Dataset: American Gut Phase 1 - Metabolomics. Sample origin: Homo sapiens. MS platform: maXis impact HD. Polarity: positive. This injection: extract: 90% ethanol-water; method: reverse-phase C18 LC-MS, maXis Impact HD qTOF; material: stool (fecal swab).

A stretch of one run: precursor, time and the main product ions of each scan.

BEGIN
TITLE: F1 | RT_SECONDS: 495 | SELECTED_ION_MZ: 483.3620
MZ	Relative %
483.367	100
481.254	14
480.447	11
481.460	11
480.554	10
481.416	10
481.549	9
314.858	7
392.422	7
480.413	7
265.265	6
87.041	5
99.108	5
468.431	5
430.350	4
256.268	4
448.387	4
149.093	4
80.947	3
125.068	3
366.407	3
139.012	3
END

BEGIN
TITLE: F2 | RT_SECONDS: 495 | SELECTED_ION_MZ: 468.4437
MZ	Relative %
466.534	100
466.496	57
466.454	31
465.435	20
105.045	12
149.097	11
466.386	9
179.146	9
184.890	9
257.242	9
347.209	8
423.333	8
336.359	8
452.448	7
117.088	7
320.332	7
324.249	7
401.397	7
440.335	7
466.209	7
206.106	7
312.232	7
END

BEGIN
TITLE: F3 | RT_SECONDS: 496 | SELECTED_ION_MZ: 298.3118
MZ	Relative %
298.315	100
120.083	10
256.262	6
123.113	6
187.149	6
238.115	5
255.151	5
227.036	5
END

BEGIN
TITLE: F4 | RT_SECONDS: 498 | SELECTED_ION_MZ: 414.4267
MZ	Relative %
414.432	100
397.424	32
396.425	31
361.389	16
119.086	15
378.414	11
412.414	10
105.067	9
379.404	9
170.079	8
267.953	8
354.318	8
153.050	8
189.962	8
240.094	7
174.103	7
397.352	7
130.161	7
296.278	7
412.208	7
252.862	6
280.258	6
END

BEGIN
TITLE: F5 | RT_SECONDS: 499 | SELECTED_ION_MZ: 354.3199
MZ	Relative %
331.305	100
354.317	54
313.293	30
332.308	22
75.026	20
77.005	16
314.294	11
117.073	11
135.077	9
184.070	9
333.309	8
113.075	8
308.309	7
294.335	6
149.101	6
85.103	6
125.078	6
349.307	6
295.285	6
127.090	5
107.082	5
159.115	5
END

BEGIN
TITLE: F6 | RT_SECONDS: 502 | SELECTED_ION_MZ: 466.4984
MZ	Relative %
466.505	100
97.105	22
113.932	18
159.119	18
296.350	17
424.402	16
464.530	14
98.988	13
464.370	13
415.329	12
222.971	11
333.351	11
313.263	10
135.117	10
184.171	10
239.148	10
296.208	10
311.253	10
434.422	10
285.221	10
291.284	9
378.226	9
END

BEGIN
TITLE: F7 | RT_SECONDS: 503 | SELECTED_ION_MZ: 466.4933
MZ	Relative %
466.496	100
463.421	17
98.982	15
86.110	11
403.381	10
221.146	9
464.491	9
242.250	9
225.070	8
182.150	7
151.081	7
227.192	7
296.238	7
445.466	6
463.256	6
450.428	6
175.126	6
463.490	6
267.064	5
305.844	5
338.248	5
433.446	5
END

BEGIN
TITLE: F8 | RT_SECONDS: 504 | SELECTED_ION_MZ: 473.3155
MZ	Relative %
305.132	100
361.194	83
473.321	80
417.254	51
418.263	33
249.071	29
471.315	28
362.205	15
452.445	15
173.035	13
162.108	10
361.163	9
453.441	9
175.096	9
163.036	9
361.357	9
86.059	8
306.136	8
263.824	8
187.036	8
250.071	8
361.132	8
END

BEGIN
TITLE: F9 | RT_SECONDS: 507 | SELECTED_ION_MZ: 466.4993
MZ	Relative %
466.499	100
98.983	14
242.244	10
128.064	5
203.038	5
454.406	5
463.506	5
89.060	4
227.012	4
283.211	4
464.452	4
228.238	4
109.098	4
179.146	4
183.149	3
205.199	3
309.331	3
447.427	3
236.219	3
298.091	3
258.323	3
269.229	3
END

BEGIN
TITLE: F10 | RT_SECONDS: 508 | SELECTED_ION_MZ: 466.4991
MZ	Relative %
466.501	100
133.085	6
243.250	5
207.856	4
464.455	4
98.986	3
140.097	3
97.063	3
242.248	3
446.361	3
205.189	3
95.084	3
270.306	3
462.821	2
312.226	2
312.313	2
450.396	2
464.899	2
198.224	2
228.266	2
236.809	2
270.266	2
END

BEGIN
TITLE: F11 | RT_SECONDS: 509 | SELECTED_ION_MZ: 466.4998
MZ	Relative %
466.498	100
98.983	9
242.248	4
268.126	3
298.307	3
269.205	3
434.449	3
337.262	3
450.292	3
214.222	3
256.258	3
249.246	3
325.015	3
163.148	2
286.910	2
97.104	2
243.050	2
446.410	2
100.989	2
284.282	2
212.233	2
423.346	2
END

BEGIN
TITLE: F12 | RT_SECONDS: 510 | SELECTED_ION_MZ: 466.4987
MZ	Relative %
466.499	100
242.243	4
98.984	4
331.178	3
425.134	3
242.291	2
455.257	2
422.415	2
397.842	2
301.060	2
133.081	2
97.075	2
463.042	2
254.032	2
267.138	2
369.332	2
432.363	2
228.240	2
427.189	2
464.749	2
116.996	2
158.157	2
END

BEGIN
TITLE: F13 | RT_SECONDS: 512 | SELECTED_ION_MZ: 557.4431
MZ	Relative %
557.440	100
123.117	17
555.561	15
554.445	14
175.134	13
173.154	11
555.525	10
146.114	9
308.719	9
125.090	9
191.169	9
554.526	9
319.309	9
382.217	8
279.210	8
364.411	8
241.217	7
314.306	7
213.188	7
269.243	7
85.100	6
197.231	6
END

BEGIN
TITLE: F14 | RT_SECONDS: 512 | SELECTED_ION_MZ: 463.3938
MZ	Relative %
461.484	100
98.985	65
311.352	32
242.294	28
444.365	26
201.141	22
338.246	18
187.085	18
327.282	18
385.352	18
451.416	18
155.175	17
271.288	17
340.364	16
460.078	16
393.002	15
421.345	15
434.440	15
443.434	15
324.238	14
381.323	14
192.986	14
END

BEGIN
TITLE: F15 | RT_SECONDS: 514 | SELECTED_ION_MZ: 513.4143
MZ	Relative %
513.415	100
511.396	11
283.260	10
117.090	9
108.088	8
510.457	8
233.159	8
241.213	7
275.720	7
511.462	6
86.062	6
205.101	6
435.785	6
99.080	6
225.208	5
510.560	5
116.998	5
353.223	5
215.167	5
175.135	5
311.170	5
469.290	5
END

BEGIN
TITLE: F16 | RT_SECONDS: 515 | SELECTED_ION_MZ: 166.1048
MZ	Relative %
124.086	100
148.088	17
83.062	13
125.080	12
94.029	11
END

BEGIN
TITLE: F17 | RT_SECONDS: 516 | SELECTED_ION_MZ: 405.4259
MZ	Relative %
405.426	100
403.403	78
98.986	22
89.058	10
184.075	10
264.278	9
163.146	9
315.730	9
403.357	9
80.946	7
126.086	7
222.075	7
146.989	7
176.893	6
241.084	6
149.132	5
END

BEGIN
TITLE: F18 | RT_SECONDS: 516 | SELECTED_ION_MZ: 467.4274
MZ	Relative %
465.437	100
214.217	46
242.251	40
162.908	26
133.080	22
452.437	22
123.080	18
412.247	17
450.418	16
270.280	15
464.487	15
407.342	14
425.434	14
164.913	14
401.393	14
273.024	13
339.290	13
395.191	13
424.455	13
434.431	13
461.861	13
464.986	12
END

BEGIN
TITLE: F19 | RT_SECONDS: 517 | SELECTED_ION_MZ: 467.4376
MZ	Relative %
467.438	100
214.215	9
465.439	7
465.478	6
242.241	6
464.426	5
97.074	5
465.403	5
339.278	4
98.984	4
402.238	3
256.272	3
300.061	3
341.741	3
360.975	3
465.515	3
81.067	2
203.159	2
465.191	2
143.105	2
80.974	2
139.116	2
END

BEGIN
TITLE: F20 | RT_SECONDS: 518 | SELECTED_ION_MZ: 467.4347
MZ	Relative %
467.437	100
465.449	8
465.413	7
425.215	3
428.741	3
242.250	3
233.122	2
338.896	2
214.210	2
465.522	2
380.258	2
411.736	2
230.111	2
430.103	2
465.206	2
316.153	2
392.356	2
311.248	2
465.328	2
256.263	1
386.377	1
423.179	1
END

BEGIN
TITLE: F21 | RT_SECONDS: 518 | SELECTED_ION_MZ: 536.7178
MZ	Relative %
282.279	100
175.131	57
117.091	27
315.239	20
534.526	20
157.103	17
534.498	17
186.128	15
359.054	14
299.322	12
305.140	12
281.293	12
533.534	11
177.122	11
255.157	11
82.932	11
237.229	11
253.047	10
355.067	9
415.297	9
234.181	9
181.165	9
END

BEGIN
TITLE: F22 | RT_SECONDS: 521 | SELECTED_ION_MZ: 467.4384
MZ	Relative %
467.438	100
465.440	15
124.097	4
214.223	4
345.718	3
239.153	3
316.294	3
177.143	3
123.087	3
331.313	3
95.081	3
230.188	3
231.127	2
228.063	2
407.353	2
434.438	2
98.984	2
163.123	2
338.268	2
450.442	2
437.936	2
234.945	2
END

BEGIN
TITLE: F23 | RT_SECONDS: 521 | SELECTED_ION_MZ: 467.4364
MZ	Relative %
467.434	100
465.444	12
98.983	10
227.211	4
97.073	3
242.244	3
203.137	3
182.154	3
407.242	3
440.446	3
239.144	3
452.458	3
85.105	3
210.137	2
282.222	2
171.007	2
239.245	2
243.247	2
97.109	2
267.217	2
418.338	2
449.831	2
END

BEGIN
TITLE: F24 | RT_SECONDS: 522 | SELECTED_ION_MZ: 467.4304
MZ	Relative %
467.437	100
465.437	7
98.984	4
409.801	3
434.436	3
184.078	3
412.102	3
465.519	2
268.186	2
330.301	2
137.131	2
184.204	2
429.095	2
449.009	2
242.247	2
133.085	2
167.103	2
203.033	2
89.060	2
227.204	2
347.220	2
465.308	2
END

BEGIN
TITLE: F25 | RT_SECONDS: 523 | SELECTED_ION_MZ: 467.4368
MZ	Relative %
467.435	100
465.438	9
313.260	3
450.402	3
452.436	3
449.208	3
98.985	3
242.250	3
371.091	2
465.889	2
315.345	2
396.860	2
268.178	2
101.060	2
464.432	2
431.959	2
184.213	2
465.197	2
131.037	2
214.219	2
205.167	2
97.105	2
END

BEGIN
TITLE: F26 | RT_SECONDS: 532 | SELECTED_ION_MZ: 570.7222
MZ	Relative %
568.563	100
570.723	84
270.277	33
244.165	28
284.298	27
300.299	21
568.501	20
283.289	20
567.504	17
409.275	15
81.023	15
568.394	14
121.065	14
138.113	14
186.126	14
234.178	14
303.219	12
443.349	12
534.493	12
287.010	12
302.199	12
555.527	12
END

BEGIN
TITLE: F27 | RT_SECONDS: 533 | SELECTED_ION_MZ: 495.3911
MZ	Relative %
98.984	100
493.473	29
493.435	27
267.173	21
435.357	18
116.995	15
311.298	12
492.530	10
187.150	7
245.218	6
459.836	6
493.000	6
477.432	5
283.261	5
312.191	5
150.066	5
269.181	5
333.328	5
457.342	5
158.062	4
492.418	4
468.464	4
END

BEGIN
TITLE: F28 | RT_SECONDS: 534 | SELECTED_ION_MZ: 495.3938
MZ	Relative %
98.984	100
435.362	18
267.170	17
493.474	15
493.441	14
492.552	12
492.511	8
116.994	8
436.359	8
493.228	7
476.416	5
457.342	5
100.988	4
478.424	4
345.351	4
86.104	4
242.280	4
475.399	4
87.038	4
99.008	4
134.029	4
END

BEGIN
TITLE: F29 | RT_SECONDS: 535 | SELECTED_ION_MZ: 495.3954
MZ	Relative %
98.983	100
493.466	32
435.360	17
457.339	12
116.995	11
267.168	10
492.518	7
123.093	6
493.553	6
436.364	5
492.452	5
413.339	5
319.223	4
87.046	4
211.201	4
END

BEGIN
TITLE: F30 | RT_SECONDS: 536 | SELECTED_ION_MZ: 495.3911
MZ	Relative %
98.984	100
435.361	36
493.462	30
267.174	22
87.043	11
116.997	11
436.366	10
492.524	10
457.331	9
268.176	8
240.269	6
492.410	5
365.173	5
475.397	4
242.289	4
END
